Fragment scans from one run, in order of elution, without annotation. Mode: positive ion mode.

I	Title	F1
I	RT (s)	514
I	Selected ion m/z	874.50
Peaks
576.269: 6; 850.521: 7
862.497: 6; 863.422: 8
863.521: 7; 864.416: 100
865.416: 52; 866.413: 19
872.531: 13; 874.489: 7

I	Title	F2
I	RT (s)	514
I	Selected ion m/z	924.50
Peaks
264.934: 17; 902.369: 100
903.376: 48; 904.368: 23
907.443: 31; 908.467: 22
919.566: 16; 920.484: 15
921.437: 50; 922.452: 28

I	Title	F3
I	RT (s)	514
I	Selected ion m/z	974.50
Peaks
264.934: 30; 951.484: 100
952.488: 55; 953.496: 24
957.543: 29; 958.554: 24
959.388: 28; 959.550: 27
962.461: 36; 963.457: 24

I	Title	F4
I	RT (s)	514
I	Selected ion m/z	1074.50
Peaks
1050.473: 52; 1051.478: 100
1052.480: 37; 1053.467: 13
1054.629: 7; 1058.405: 8
1059.385: 6; 1062.318: 4
1071.293: 6; 1072.452: 16

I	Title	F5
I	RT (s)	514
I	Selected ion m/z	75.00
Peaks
53.002: 10; 53.037: 8
58.029: 6; 58.066: 6
59.051: 100; 60.045: 6
61.030: 14; 69.043: 23
70.065: 11; 72.079: 8

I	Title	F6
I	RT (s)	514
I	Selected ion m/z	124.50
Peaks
58.065: 63; 59.050: 17
59.072: 25; 65.039: 14
72.081: 11; 77.039: 11
91.055: 10; 118.086: 100
119.087: 15; 121.030: 11

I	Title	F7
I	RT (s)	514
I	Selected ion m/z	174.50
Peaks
79.053: 37; 88.021: 35
130.034: 60; 134.061: 100
135.043: 62; 149.024: 54
155.106: 28; 157.089: 32
162.057: 62; 162.112: 67

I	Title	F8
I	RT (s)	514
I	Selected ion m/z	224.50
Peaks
105.000: 46; 120.079: 49
149.021: 89; 159.064: 54
161.062: 58; 165.054: 48
166.086: 37; 177.122: 31
205.157: 100; 220.180: 46

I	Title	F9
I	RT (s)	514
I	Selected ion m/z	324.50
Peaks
89.058: 54; 120.080: 86
133.084: 100; 177.112: 42
199.123: 12; 296.184: 17
307.125: 13; 313.151: 28
318.195: 78; 318.695: 27

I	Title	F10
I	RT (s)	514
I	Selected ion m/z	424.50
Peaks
133.088: 74; 149.023: 61
206.050: 89; 223.074: 89
226.973: 66; 232.985: 72
405.166: 75; 413.241: 65
415.258: 100; 418.199: 74

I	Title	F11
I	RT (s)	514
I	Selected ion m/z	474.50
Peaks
89.059: 40; 133.085: 62
264.935: 54; 341.018: 100
429.091: 67; 435.251: 36
445.120: 85; 457.262: 72
459.278: 51; 461.293: 38

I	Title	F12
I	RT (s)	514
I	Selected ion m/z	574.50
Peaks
133.084: 14; 543.302: 15
547.328: 46; 548.337: 15
560.332: 16; 564.362: 100
565.362: 38; 569.310: 28
572.362: 32; 572.865: 20

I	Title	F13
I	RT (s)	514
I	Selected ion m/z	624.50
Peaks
133.085: 24; 177.111: 15
591.357: 57; 592.360: 21
604.354: 13; 608.383: 100
609.388: 50; 610.388: 16
613.341: 30; 614.343: 10

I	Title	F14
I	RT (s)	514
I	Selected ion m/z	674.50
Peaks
133.085: 21; 177.111: 13
635.386: 54; 636.389: 22
652.409: 100; 653.415: 57
654.419: 18; 657.367: 29
669.311: 35; 670.316: 13

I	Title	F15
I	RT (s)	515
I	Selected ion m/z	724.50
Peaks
713.335: 100; 714.340: 36
715.338: 23; 716.333: 6

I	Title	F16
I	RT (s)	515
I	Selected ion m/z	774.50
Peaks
752.444: 59; 757.351: 100
761.471: 79; 761.804: 78
762.140: 57; 762.464: 61
766.475: 55; 766.801: 70
767.133: 83; 767.464: 70

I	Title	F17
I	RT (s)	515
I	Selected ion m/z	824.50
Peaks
801.385: 100; 802.401: 35
803.823: 46; 804.159: 61
804.489: 61; 805.479: 27
808.482: 41; 810.487: 28
811.485: 35; 816.492: 27

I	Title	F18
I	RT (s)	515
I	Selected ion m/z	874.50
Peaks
850.528: 9; 855.518: 10
863.434: 7; 864.029: 7
864.411: 100; 865.415: 50
866.404: 20; 869.506: 8
872.530: 10; 872.873: 9

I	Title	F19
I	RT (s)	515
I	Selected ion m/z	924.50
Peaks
902.368: 100; 903.367: 53
904.366: 29; 907.455: 38
908.453: 25; 910.518: 19
914.890: 22; 915.564: 21
921.436: 77; 922.438: 30

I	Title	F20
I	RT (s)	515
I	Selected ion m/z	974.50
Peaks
264.931: 24; 951.475: 100
952.479: 50; 953.481: 61
957.545: 27; 959.383: 31
959.563: 23; 960.572: 22
962.450: 20; 963.459: 20

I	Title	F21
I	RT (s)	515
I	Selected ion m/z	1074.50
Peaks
1050.470: 53; 1051.480: 100
1052.479: 28; 1053.470: 9
1054.603: 13; 1055.635: 6
1059.412: 7; 1060.414: 9
1068.610: 7; 1072.447: 20

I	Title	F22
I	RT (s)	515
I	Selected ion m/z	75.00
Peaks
52.999: 10; 55.056: 6
58.064: 4; 59.048: 100
60.046: 9; 60.080: 3
61.038: 10; 69.044: 18

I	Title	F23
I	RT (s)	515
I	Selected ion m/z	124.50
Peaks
58.066: 62; 59.049: 20
59.073: 30; 65.039: 22
72.082: 10; 73.065: 13
77.038: 9; 91.055: 10
118.087: 100; 121.028: 15

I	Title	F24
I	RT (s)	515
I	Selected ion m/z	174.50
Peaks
88.021: 57; 130.032: 76
134.060: 99; 135.045: 45
149.024: 69; 155.107: 35
162.055: 100; 162.113: 52
163.043: 35; 172.132: 40

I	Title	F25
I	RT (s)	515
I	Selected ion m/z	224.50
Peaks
104.999: 44; 120.080: 96
121.066: 29; 149.023: 85
159.068: 51; 161.062: 38
165.055: 43; 177.056: 29
205.159: 100; 220.183: 37

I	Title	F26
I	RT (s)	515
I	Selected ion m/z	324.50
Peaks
89.059: 78; 120.081: 76
133.086: 100; 155.100: 18
177.112: 48; 221.139: 26
307.136: 16; 313.157: 29
318.199: 90; 318.700: 44

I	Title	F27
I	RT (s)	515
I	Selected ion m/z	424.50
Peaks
89.058: 49; 133.085: 79
177.112: 54; 221.081: 53
264.935: 49; 402.227: 54
407.174: 97; 409.192: 56
415.254: 77; 418.200: 100

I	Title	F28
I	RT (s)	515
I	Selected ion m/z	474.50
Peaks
133.084: 65; 264.933: 59
341.013: 100; 445.116: 80
446.117: 49; 453.212: 44
457.265: 96; 459.278: 64
465.776: 51; 466.278: 45

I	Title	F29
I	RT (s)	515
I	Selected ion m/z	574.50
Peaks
133.086: 18; 543.296: 14
547.337: 44; 562.346: 13
564.359: 100; 565.366: 34
566.370: 13; 569.320: 18
572.370: 24; 572.869: 20

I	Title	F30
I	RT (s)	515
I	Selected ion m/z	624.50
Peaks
133.086: 20; 177.113: 12
587.329: 11; 591.360: 57
592.366: 18; 604.354: 11
608.386: 100; 609.392: 47
610.390: 13; 613.343: 29

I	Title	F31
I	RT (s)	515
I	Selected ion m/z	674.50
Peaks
133.084: 23; 177.111: 15
635.383: 66; 636.390: 28
652.409: 100; 653.413: 63
654.418: 25; 657.367: 51
658.371: 18; 669.306: 35

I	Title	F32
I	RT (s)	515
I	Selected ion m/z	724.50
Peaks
713.336: 100; 714.339: 34
715.331: 19; 716.335: 7

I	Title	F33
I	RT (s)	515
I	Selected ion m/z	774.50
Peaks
752.455: 43; 757.362: 100
761.461: 77; 761.806: 61
762.471: 40; 763.442: 55
766.473: 47; 766.805: 56
767.140: 58; 767.474: 57

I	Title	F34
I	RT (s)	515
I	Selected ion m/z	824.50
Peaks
794.502: 33; 798.491: 37
801.382: 100; 802.389: 33
803.828: 66; 804.162: 72
804.490: 74; 807.501: 32
808.502: 42; 824.490: 40

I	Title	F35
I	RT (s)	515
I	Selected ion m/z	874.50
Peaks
840.866: 8; 841.191: 9
850.526: 8; 864.036: 9
864.412: 100; 865.420: 53
866.417: 23; 869.509: 8
872.032: 8; 872.540: 11

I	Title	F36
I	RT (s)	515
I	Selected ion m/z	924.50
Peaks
902.373: 100; 903.371: 49
904.390: 22; 907.452: 44
910.560: 23; 915.552: 21
919.570: 32; 920.083: 25
921.433: 72; 922.449: 44

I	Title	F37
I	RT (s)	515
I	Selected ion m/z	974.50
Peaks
264.931: 21; 951.477: 100
952.474: 42; 953.488: 27
959.388: 27; 959.553: 22
960.389: 17; 962.106: 19
962.452: 25; 963.457: 20

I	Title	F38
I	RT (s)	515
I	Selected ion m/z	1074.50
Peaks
1050.477: 53; 1051.481: 100
1052.490: 38; 1053.479: 17
1054.639: 6; 1055.612: 6
1058.414: 7; 1059.398: 11
1071.578: 6; 1072.443: 17

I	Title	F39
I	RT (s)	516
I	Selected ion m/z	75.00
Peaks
53.002: 14; 55.052: 6
56.049: 5; 59.052: 100
60.048: 14; 61.024: 6
61.039: 13; 69.045: 16
70.062: 11; 72.081: 7

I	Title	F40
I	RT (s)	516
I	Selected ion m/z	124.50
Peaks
58.066: 78; 59.050: 22
59.073: 15; 65.039: 20
72.080: 14; 77.038: 11
91.057: 12; 118.087: 100
119.087: 12; 121.031: 12

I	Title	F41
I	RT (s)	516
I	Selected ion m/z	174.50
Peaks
88.021: 39; 103.046: 35
130.031: 52; 134.058: 74
135.043: 64; 149.021: 86
151.037: 35; 162.053: 100
162.112: 81; 163.038: 41

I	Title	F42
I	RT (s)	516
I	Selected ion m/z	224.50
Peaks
93.069: 25; 104.997: 34
120.079: 100; 121.079: 29
149.020: 96; 159.063: 19
161.063: 24; 165.055: 34
205.157: 74; 220.181: 21

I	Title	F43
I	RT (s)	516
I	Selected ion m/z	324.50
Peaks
89.058: 73; 120.079: 49
133.085: 100; 155.098: 17
177.112: 48; 221.137: 23
313.150: 20; 318.195: 90
318.697: 39; 319.197: 13

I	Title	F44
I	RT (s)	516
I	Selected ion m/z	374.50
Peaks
89.058: 69; 133.085: 74
149.023: 62; 266.999: 40
338.197: 100; 338.698: 36
346.708: 43; 355.069: 92
355.233: 40; 371.105: 48

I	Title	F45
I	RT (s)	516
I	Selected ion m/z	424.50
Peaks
89.061: 58; 133.085: 100
207.034: 63; 223.076: 70
405.167: 63; 407.176: 60
413.240: 82; 415.256: 79
418.196: 86; 419.213: 63

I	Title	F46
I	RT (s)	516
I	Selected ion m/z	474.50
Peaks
89.059: 47; 133.086: 61
264.933: 47; 341.018: 77
429.088: 55; 445.116: 100
457.266: 95; 457.768: 39
459.284: 40; 465.783: 43

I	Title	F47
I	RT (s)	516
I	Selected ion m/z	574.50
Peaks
177.110: 18; 547.327: 47
560.327: 18; 562.350: 17
564.359: 100; 565.354: 40
566.359: 19; 569.310: 22
572.366: 36; 572.862: 31

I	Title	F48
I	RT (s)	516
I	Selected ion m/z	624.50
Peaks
133.084: 21; 177.111: 13
591.360: 48; 592.364: 19
604.361: 12; 608.385: 100
609.390: 46; 610.180: 10
610.390: 13; 613.341: 30

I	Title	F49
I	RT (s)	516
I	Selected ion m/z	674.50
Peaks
133.085: 24; 177.112: 16
635.386: 66; 636.391: 24
652.412: 100; 653.416: 62
654.418: 26; 657.367: 54
658.376: 16; 669.312: 29

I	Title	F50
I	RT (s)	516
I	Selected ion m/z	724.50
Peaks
710.437: 4; 713.338: 100
714.345: 36; 715.340: 23
716.337: 6; 719.429: 4
720.436: 4

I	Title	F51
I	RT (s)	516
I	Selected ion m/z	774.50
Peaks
751.450: 33; 757.367: 100
758.369: 44; 761.473: 66
761.815: 51; 762.148: 40
766.471: 41; 766.807: 39
767.137: 67; 767.477: 47

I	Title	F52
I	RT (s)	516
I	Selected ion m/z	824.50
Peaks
794.505: 30; 801.392: 100
802.395: 41; 803.837: 44
804.162: 69; 804.504: 34
804.836: 29; 808.500: 36
811.494: 31; 824.497: 30

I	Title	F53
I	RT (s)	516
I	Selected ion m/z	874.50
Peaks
673.336: 9; 854.515: 9
862.533: 8; 863.525: 10
864.034: 8; 864.415: 100
865.417: 50; 866.411: 18
872.543: 18; 872.876: 9

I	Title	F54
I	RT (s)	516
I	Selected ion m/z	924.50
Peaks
902.360: 100; 903.381: 50
907.444: 53; 909.908: 31
915.227: 28; 915.569: 29
919.569: 29; 920.077: 27
921.430: 85; 922.435: 52

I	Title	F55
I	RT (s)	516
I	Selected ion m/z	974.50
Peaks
264.928: 29; 947.561: 17
950.894: 17; 951.490: 100
952.471: 64; 952.568: 18
953.478: 27; 959.552: 17
962.455: 25; 972.554: 20

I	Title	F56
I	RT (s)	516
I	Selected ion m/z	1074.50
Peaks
264.934: 4; 1050.477: 48
1051.486: 100; 1052.484: 36
1053.488: 11; 1054.627: 7
1056.614: 4; 1059.422: 5
1071.552: 5; 1072.463: 13

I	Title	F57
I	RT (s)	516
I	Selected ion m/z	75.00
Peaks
53.004: 8; 53.039: 4
55.054: 4; 59.050: 100
60.051: 7; 61.033: 14
69.045: 19; 72.080: 14

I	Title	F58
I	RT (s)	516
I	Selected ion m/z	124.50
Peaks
58.065: 66; 59.050: 13
59.072: 20; 65.038: 21
70.065: 13; 72.080: 10
73.066: 11; 91.056: 10
118.086: 100; 122.092: 9

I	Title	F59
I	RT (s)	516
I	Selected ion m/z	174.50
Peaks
88.020: 44; 91.053: 38
130.031: 64; 134.058: 100
135.041: 54; 149.024: 54
151.037: 38; 162.053: 84
162.110: 90; 170.095: 53

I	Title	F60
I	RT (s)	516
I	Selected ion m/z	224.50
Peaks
77.039: 21; 105.002: 23
120.082: 100; 149.024: 79
165.058: 27; 177.127: 21
193.084: 21; 205.161: 78
217.109: 28; 220.185: 22

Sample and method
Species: Homo sapiens
Mass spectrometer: TripleTOF 5600+
Study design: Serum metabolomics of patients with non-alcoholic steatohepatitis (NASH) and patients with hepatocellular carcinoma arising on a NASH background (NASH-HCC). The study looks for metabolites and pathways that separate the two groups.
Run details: clinical group: NASH with hepatocellular carcinoma; material: serum; method: SWATH positive mode
Title: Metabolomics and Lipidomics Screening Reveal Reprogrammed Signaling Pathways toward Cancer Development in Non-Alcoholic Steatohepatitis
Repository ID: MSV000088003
